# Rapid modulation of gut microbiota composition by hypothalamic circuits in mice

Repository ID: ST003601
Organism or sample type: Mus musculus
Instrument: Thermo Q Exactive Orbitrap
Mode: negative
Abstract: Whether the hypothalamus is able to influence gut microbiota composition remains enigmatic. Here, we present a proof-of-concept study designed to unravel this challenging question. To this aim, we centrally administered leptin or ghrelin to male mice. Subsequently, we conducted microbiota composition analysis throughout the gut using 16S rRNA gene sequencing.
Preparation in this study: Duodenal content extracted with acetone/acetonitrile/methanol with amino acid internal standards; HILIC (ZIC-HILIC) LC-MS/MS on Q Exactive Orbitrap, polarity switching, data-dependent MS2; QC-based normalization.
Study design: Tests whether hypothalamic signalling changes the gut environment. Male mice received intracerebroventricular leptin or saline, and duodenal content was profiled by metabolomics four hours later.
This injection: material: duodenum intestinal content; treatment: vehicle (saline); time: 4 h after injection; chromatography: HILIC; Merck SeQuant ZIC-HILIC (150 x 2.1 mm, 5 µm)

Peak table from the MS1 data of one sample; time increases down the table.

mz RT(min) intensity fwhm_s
235.954 12.43 2.7e5 32
203.068 12.43 2.5e5 13
91.014 12.43 1.4e5 58
119.948 12.43 1.0e5 19
208.935 12.43 9.0e4 22
258.915 12.43 6.2e4 19
159.973 12.43 5.8e4 19
116.930 12.43 4.7e4 61
210.932 12.43 4.3e4 22
264.934 12.43 3.5e4 16
526.215 12.48 3.1e5 13
188.983 12.48 1.0e5 19
243.060 12.48 8.6e4 10
82.955 12.48 8.5e4 45
255.233 12.48 3.9e4 35
187.009 12.48 3.5e4 26
300.049 12.54 4.4e5 16
68.996 12.54 4.1e5 74
91.028 12.54 3.7e5 16
217.992 12.54 6.6e4 29
368.037 12.54 4.8e4 13
124.016 12.54 4.4e4 74
82.947 12.54 4.1e4 52
96.010 12.59 6.8e4 87
176.094 12.59 4.5e4 23
69.009 12.59 3.3e4 68
199.110 12.59 3.2e4 29
237.062 12.64 4.0e4 26
218.104 12.64 3.8e4 32
327.254 12.64 3.7e4 58
147.051 12.64 3.0e4 58
82.972 12.70 5.8e5 29
68.996 12.70 3.7e5 39
303.131 12.70 4.2e4 26
144.925 12.70 4.1e4 29
451.270 12.70 3.4e4 32
282.036 12.75 8.1e5 16
487.215 12.75 5.2e5 13
246.109 12.75 2.7e5 10
90.983 12.75 2.4e5 16
78.959 12.75 2.3e5 16
140.013 12.75 2.3e5 10
182.998 12.75 1.2e5 84
152.997 12.75 7.0e4 20
125.001 12.75 5.3e4 64
312.025 12.81 4.3e5 10
232.094 12.81 2.1e5 10
189.932 12.81 5.1e4 61
73.971 12.81 2.9e4 84
207.015 12.86 2.7e5 13
187.943 12.86 2.1e5 45
232.932 12.86 2.0e5 48
333.059 12.86 1.4e5 39
229.937 12.86 1.0e5 35
96.961 12.86 6.9e4 29
183.005 12.86 5.5e4 116
121.006 12.86 5.1e4 55
168.982 12.86 3.0e4 23
164.958 12.92 8.4e5 29
159.966 12.92 7.8e5 16
132.869 12.92 4.5e5 42
216.929 12.92 4.5e5 19
91.027 12.92 3.8e5 23
175.073 12.92 2.9e5 13
174.948 12.92 2.8e5 19
134.866 12.92 2.5e5 42
351.120 12.92 2.4e5 10
336.887 12.92 1.3e5 13
132.948 12.92 1.0e5 23
133.010 12.92 1.0e5 45
180.932 12.92 9.4e4 22
254.913 12.92 8.6e4 10
198.919 12.92 7.1e4 19
191.021 12.92 5.9e4 23
249.942 12.92 5.0e4 52
124.985 12.92 5.0e4 26
450.286 12.92 4.2e4 74
166.016 12.92 3.4e4 64
127.053 12.92 3.1e4 22
84.952 12.92 3.1e4 26
205.084 12.97 7.2e5 22
181.948 12.97 1.8e5 26
301.131 12.97 1.3e5 13
182.998 12.97 1.2e5 74
284.916 12.97 1.1e5 19
133.020 12.97 1.1e5 48
141.032 12.97 5.7e4 112
238.021 12.97 4.7e4 32
165.057 12.97 4.4e4 55
213.125 12.97 4.2e4 16
230.007 12.97 4.1e4 16
131.047 13.02 5.9e5 16
216.099 13.02 5.5e5 16
248.922 13.02 3.3e5 32
135.972 13.02 9.2e4 84
229.006 13.02 7.9e4 80
229.006 13.02 6.6e4 16
186.935 13.02 5.4e4 29
196.895 13.02 5.3e4 26
249.922 13.02 4.6e4 22
143.000 13.02 4.5e4 32
156.926 13.02 4.3e4 26
175.026 13.08 3.6e5 45
276.120 13.08 2.9e5 13
90.982 13.08 2.5e5 26
71.014 13.08 2.3e5 58
233.078 13.08 1.8e5 19
255.029 13.08 1.6e5 32
232.945 13.08 1.5e5 26
371.267 13.08 8.2e4 22
157.977 13.08 7.8e4 29
203.937 13.08 7.0e4 80
126.021 13.08 6.1e4 45
233.936 13.08 5.9e4 52
183.000 13.08 5.6e4 35
115.016 13.08 4.4e4 26
352.903 13.08 4.2e4 16
187.002 13.08 3.5e4 16
313.098 13.08 3.3e4 48
167.047 13.08 2.4e4 23
169.052 13.13 1.4e5 87
136.864 13.13 1.3e5 39
154.929 13.13 1.1e5 26
268.078 13.13 1.1e5 16
182.981 13.13 1.0e5 22
437.252 13.13 7.1e4 16
63.993 13.13 6.1e4 42
233.930 13.13 5.5e4 48
245.947 13.13 3.6e4 23
201.089 13.13 3.3e4 26
182.923 13.13 3.2e4 19
235.954 13.18 1.5e5 22
102.958 13.18 8.5e4 26
159.973 13.18 4.6e4 26
62.985 13.18 3.8e4 29
246.110 13.24 5.9e5 13
129.977 13.24 2.3e5 22
202.084 13.24 1.4e5 16
254.015 13.24 1.4e5 35
180.974 13.24 1.3e5 26
217.992 13.24 6.6e4 19
142.983 13.24 3.9e4 26
156.004 13.24 3.6e4 16
162.983 13.24 2.8e4 26
131.036 13.29 7.1e5 13
161.047 13.29 6.7e5 35
88.041 13.29 6.6e5 13
193.036 13.29 6.3e5 32
116.073 13.29 6.1e5 13
267.146 13.29 4.4e5 13
187.862 13.29 3.7e5 10
71.014 13.29 3.1e5 29
239.077 13.29 3.1e5 16
197.067 13.29 3.1e5 263
137.106 13.29 2.6e5 13
114.057 13.29 2.5e5 32
192.034 13.29 2.2e5 80
197.023 13.29 1.9e5 22
281.248 13.29 1.6e5 16
103.005 13.29 1.5e5 29
125.037 13.29 1.0e5 67
221.903 13.29 9.0e4 22
226.997 13.29 8.9e4 29
176.094 13.29 6.7e4 29
150.036 13.29 5.3e4 29
215.140 13.29 5.0e4 42
129.033 13.29 4.6e4 26
139.053 13.29 4.5e4 42
144.993 13.29 3.6e4 29
166.052 13.29 3.3e4 22
101.025 13.34 3.2e5 67
154.059 13.34 2.1e5 32
126.032 13.34 1.8e5 253
174.100 13.34 8.2e4 90
328.237 13.34 5.8e4 22
146.083 13.34 4.6e4 80
269.088 13.34 3.7e4 51
145.088 13.34 2.8e4 32
273.020 13.40 6.9e5 22
149.048 13.40 1.9e5 45
173.094 13.40 7.3e4 26
371.092 13.40 5.3e4 16
297.244 13.40 5.1e4 84
309.207 13.40 3.8e4 74
451.270 13.40 3.6e4 19
169.063 13.45 3.1e4 22
61.988 13.50 6.2e5 19
302.117 13.50 3.6e5 13
75.527 13.50 3.4e5 16
78.958 13.50 1.7e5 16
205.036 13.50 1.3e5 13
346.127 13.50 1.1e5 16
627.193 13.50 1.0e5 16
185.057 13.50 5.7e4 208
162.057 13.50 5.6e4 54
210.078 13.50 5.1e4 26
576.194 13.50 4.5e4 13
218.104 13.50 4.1e4 29
162.078 13.50 3.4e4 19
286.141 13.50 3.3e4 45
293.212 13.50 3.1e4 38
183.078 13.50 3.0e4 25
319.091 13.56 2.9e5 19
386.033 13.56 2.0e5 13
317.011 13.56 1.0e5 22
255.010 13.56 1.0e5 22
113.050 13.56 8.9e4 279
296.982 13.56 8.3e4 32
310.932 13.56 6.0e4 22
243.171 13.56 3.8e4 22
150.041 13.56 3.4e4 32
161.058 13.61 4.5e5 13
90.981 13.61 3.6e5 45
288.084 13.61 3.1e5 16
68.995 13.61 3.1e5 22
138.986 13.61 1.4e5 10
306.095 13.61 5.9e4 16
194.104 13.61 5.5e4 115
129.033 13.61 5.1e4 48
202.109 13.61 4.9e4 35
139.041 13.61 3.5e4 32
96.970 13.66 6.0e5 67
273.120 13.66 2.0e5 13
262.104 13.66 1.5e5 10
303.131 13.66 9.8e4 13
180.017 13.66 3.7e4 39
628.058 13.71 1.5e5 13
267.146 13.71 6.3e4 13
327.094 13.71 3.2e4 48
218.079 13.77 3.1e5 13
322.045 13.77 1.8e5 16
183.056 13.77 3.0e4 26
259.105 13.82 4.7e5 13
255.029 13.82 1.1e5 32
82.955 13.82 5.9e4 35
233.930 13.82 5.6e4 48
228.011 13.82 5.2e4 48
84.944 13.82 5.1e4 45
235.926 13.82 5.0e4 13
447.275 13.82 4.6e4 150
188.934 13.82 4.4e4 83
127.005 13.82 3.9e4 16
173.010 13.88 3.8e5 128
175.026 13.88 3.0e5 51
164.958 13.88 2.2e5 51
192.034 13.88 2.1e5 150
140.013 13.88 1.9e5 48
187.943 13.88 1.5e5 58
220.963 13.88 1.0e5 58
181.948 13.88 9.4e4 45
144.047 13.88 8.0e4 90
172.959 13.88 7.9e4 48
96.010 13.88 7.0e4 144
258.916 13.88 5.5e4 42
139.005 13.88 4.9e4 80
188.982 13.88 4.8e4 48
125.048 13.88 4.2e4 86
208.000 13.88 4.1e4 29
210.932 13.88 3.6e4 35
238.021 13.88 3.2e4 32
230.067 13.88 2.9e4 26
232.094 13.93 8.5e5 13
132.869 13.93 4.5e5 58
195.812 13.93 3.8e5 29
248.922 13.93 2.9e5 51
134.866 13.93 2.7e5 58
199.806 13.93 2.4e5 16
144.031 13.93 2.2e5 61
257.819 13.93 2.1e5 16
155.047 13.93 1.8e5 93
232.932 13.93 1.5e5 61
180.974 13.93 1.5e5 48
169.052 13.93 1.5e5 55
166.834 13.93 1.3e5 39
66.010 13.93 1.1e5 58
203.937 13.93 1.0e5 48
229.938 13.93 9.3e4 51
82.947 13.93 7.2e4 16
292.115 13.93 7.0e4 26
229.156 13.93 6.3e4 147
232.945 13.93 6.2e4 45
213.125 13.93 6.0e4 38
118.905 13.93 5.4e4 48
167.057 13.93 5.0e4 26
115.016 13.93 4.4e4 67
178.978 13.93 4.2e4 45
180.054 13.93 4.2e4 48
127.053 13.93 3.7e4 35
207.838 13.93 3.7e4 22
132.040 13.93 2.8e4 26
301.131 13.98 2.3e5 13
208.935 13.98 1.0e5 39
189.932 13.98 9.5e4 58
254.015 13.98 6.9e4 51
142.983 13.98 5.4e4 42
236.005 13.98 5.3e4 42
116.930 13.98 4.6e4 48
137.042 13.98 3.6e4 45
182.923 13.98 3.1e4 23
243.010 13.98 2.5e4 23
68.996 14.04 3.9e5 32
91.028 14.04 2.0e5 32
514.284 14.04 1.5e5 23
423.236 14.04 9.6e4 13
90.987 14.04 7.7e4 147
170.872 14.04 5.1e4 32
323.029 14.04 3.2e4 48
199.110 14.04 2.4e4 19
86.000 14.09 3.0e5 58
102.958 14.09 1.3e5 45
182.998 14.09 1.2e5 51
221.903 14.09 1.1e5 48
157.977 14.09 1.1e5 48
228.983 14.09 8.8e4 35
558.065 14.09 7.6e4 26
226.997 14.09 6.9e4 48
207.919 14.09 4.8e4 35
249.922 14.09 4.1e4 29
240.911 14.09 3.9e4 39
326.903 14.09 3.9e4 35
134.051 14.09 3.9e4 26
147.051 14.09 3.8e4 26
172.869 14.09 3.1e4 39
140.987 14.14 3.3e5 64
218.079 14.14 1.7e5 13
194.083 14.14 7.5e4 58
154.929 14.14 6.4e4 29
186.115 14.14 3.5e4 26
124.009 14.14 3.3e4 39
196.041 14.14 2.6e4 35
90.982 14.20 3.5e5 29
158.848 14.20 2.6e5 39
119.948 14.20 2.1e5 39
255.822 14.20 1.8e5 35
214.881 14.20 1.3e5 35
159.880 14.20 1.1e5 35
92.011 14.20 9.2e4 70
229.005 14.20 8.8e4 48
121.945 14.20 8.5e4 32
248.961 14.20 7.6e4 39
180.901 14.20 7.3e4 29
185.867 14.20 7.2e4 35
194.068 14.20 6.3e4 51
162.941 14.20 5.4e4 22
144.993 14.20 4.9e4 64
249.942 14.20 4.3e4 55
223.901 14.20 4.0e4 35
188.094 14.20 3.9e4 80
389.247 14.20 3.6e4 51
154.063 14.20 3.3e4 19
190.019 14.20 3.3e4 48
189.859 14.25 7.0e5 39
197.809 14.25 5.1e5 32
129.977 14.25 3.6e5 45
565.048 14.25 1.5e5 13
174.003 14.25 8.4e4 39
199.038 14.25 7.1e4 32
368.194 14.25 6.4e4 19
259.816 14.25 6.4e4 32
107.995 14.25 6.0e4 48
91.991 14.25 5.7e4 61
185.023 14.25 4.9e4 29
116.908 14.25 4.6e4 16
124.985 14.25 4.0e4 42
139.053 14.25 3.7e4 29
297.113 14.25 3.6e4 29
112.939 14.30 2.5e5 16
161.877 14.30 5.4e4 29
197.964 14.30 5.4e4 42
114.021 14.30 5.2e4 243
160.042 14.30 3.5e4 51
157.052 14.30 2.8e4 51
146.984 14.30 2.7e4 32
91.000 14.36 4.6e5 23
157.013 14.36 1.6e5 48
191.856 14.36 1.4e5 35
135.972 14.36 5.4e4 48
340.142 14.36 5.2e4 13
62.985 14.36 3.8e4 51
130.959 14.41 8.3e4 45
92.011 14.41 8.0e4 54
114.991 14.41 5.1e4 83
159.062 14.46 4.7e4 141
118.006 14.46 3.2e4 35
273.020 14.52 4.7e5 41
255.010 14.52 1.0e5 19
428.121 14.52 9.6e4 29
143.073 14.52 3.9e4 48
138.032 14.52 3.0e4 41
91.028 14.57 4.1e5 61
90.981 14.57 3.6e5 22
594.196 14.57 2.8e5 13
274.069 14.57 2.6e5 16
122.987 14.57 2.1e5 19
235.927 14.57 1.3e5 19
78.959 14.57 1.2e5 16
280.036 14.57 9.3e4 32
217.120 14.57 4.2e4 67
129.033 14.57 4.0e4 80
246.058 14.57 3.0e4 22
